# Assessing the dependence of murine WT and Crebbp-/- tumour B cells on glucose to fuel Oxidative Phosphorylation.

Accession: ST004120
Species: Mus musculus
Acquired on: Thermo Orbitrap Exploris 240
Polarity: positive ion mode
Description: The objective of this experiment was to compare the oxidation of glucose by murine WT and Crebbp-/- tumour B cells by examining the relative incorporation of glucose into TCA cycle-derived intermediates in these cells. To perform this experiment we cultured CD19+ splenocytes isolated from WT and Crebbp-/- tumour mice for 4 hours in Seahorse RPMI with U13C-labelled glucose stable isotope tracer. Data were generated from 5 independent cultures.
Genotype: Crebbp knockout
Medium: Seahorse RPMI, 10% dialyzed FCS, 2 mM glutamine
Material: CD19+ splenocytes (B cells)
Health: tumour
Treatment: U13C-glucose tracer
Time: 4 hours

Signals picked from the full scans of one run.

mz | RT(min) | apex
85.076 | 0.18 | 1.6e5
194.118 | 0.25 | 5.0e5
85.076 | 0.31 | 2.1e5
103.087 | 0.31 | 1.9e5
118.086 | 0.33 | 3.9e5
194.118 | 0.44 | 6.3e5
122.097 | 0.44 | 6.1e5
150.128 | 0.44 | 4.2e5
118.086 | 0.47 | 4.1e5
194.118 | 0.49 | 6.0e5
85.076 | 0.55 | 8.2e5
103.087 | 0.55 | 5.3e5
98.071 | 0.55 | 2.6e5
194.085 | 0.57 | 8.9e5
194.118 | 0.57 | 6.4e5
194.085 | 0.63 | 8.7e5
150.128 | 0.63 | 4.6e5
103.087 | 0.65 | 9.8e5
124.087 | 0.65 | 3.8e5
101.071 | 0.65 | 2.2e5
124.087 | 0.74 | 4.3e5
101.071 | 0.74 | 3.3e5
122.071 | 0.74 | 1.3e5
97.076 | 0.74 | 1.0e5
140.082 | 0.74 | 6.8e4
118.086 | 0.77 | 4.3e5
215.094 | 0.79 | 1.2e5
147.092 | 0.89 | 8.8e5
122.097 | 0.97 | 6.2e5
182.190 | 0.98 | 7.0e5
215.094 | 1.00 | 1.2e5
98.071 | 1.05 | 1.6e5
194.118 | 1.13 | 7.4e5
122.097 | 1.13 | 6.1e5
382.201 | 1.14 | 5.8e5
342.202 | 1.14 | 6.3e4
215.094 | 1.16 | 2.1e5
578.274 | 1.16 | 1.6e5
214.102 | 1.16 | 1.1e5
858.527 | 1.16 | 8.5e4
318.170 | 1.16 | 7.8e4
792.575 | 1.17 | 9.5e5
769.571 | 1.17 | 4.1e5
280.121 | 1.17 | 3.2e5
816.576 | 1.17 | 2.9e5
422.185 | 1.17 | 2.2e5
339.290 | 1.17 | 1.9e5
505.222 | 1.17 | 1.7e5
771.516 | 1.17 | 1.5e5
506.205 | 1.17 | 1.5e5
394.190 | 1.17 | 1.4e5
438.179 | 1.17 | 1.2e5
396.169 | 1.17 | 1.2e5
492.324 | 1.17 | 1.0e5
370.186 | 1.17 | 8.8e4
834.529 | 1.19 | 6.0e5
577.519 | 1.19 | 4.9e5
580.530 | 1.19 | 1.6e5
822.528 | 1.19 | 1.4e5
862.560 | 1.19 | 1.4e5
864.576 | 1.19 | 1.1e5
421.200 | 1.19 | 9.6e4
336.148 | 1.19 | 8.6e4
738.528 | 1.19 | 7.2e4
762.528 | 1.20 | 1.0e6
627.535 | 1.20 | 8.6e5
887.565 | 1.20 | 5.5e5
84.286 | 1.20 | 5.2e5
86.952 | 1.20 | 5.1e5
880.593 | 1.20 | 4.4e5
786.530 | 1.20 | 4.3e5
92.950 | 1.20 | 3.7e5
625.519 | 1.20 | 1.9e5
93.061 | 1.20 | 1.8e5
603.535 | 1.20 | 1.6e5
859.533 | 1.20 | 1.5e5
417.159 | 1.20 | 1.5e5
87.616 | 1.20 | 1.5e5
885.550 | 1.20 | 1.4e5
672.343 | 1.20 | 1.3e5
87.064 | 1.22 | 4.7e5
784.513 | 1.22 | 4.4e5
890.576 | 1.22 | 2.1e5
682.364 | 1.22 | 2.0e5
734.497 | 1.22 | 1.9e5
87.838 | 1.22 | 1.8e5
888.597 | 1.22 | 1.5e5
626.523 | 1.22 | 1.4e5
351.243 | 1.23 | 7.2e5
760.514 | 1.23 | 6.3e5
72.815 | 1.23 | 4.1e5
816.555 | 1.23 | 3.6e5
685.205 | 1.23 | 2.5e5
441.788 | 1.23 | 2.5e5
740.369 | 1.23 | 2.3e5
599.504 | 1.23 | 2.3e5
634.541 | 1.23 | 2.0e5
85.172 | 1.23 | 1.6e5
83.281 | 1.23 | 1.4e5
89.619 | 1.25 | 8.9e5
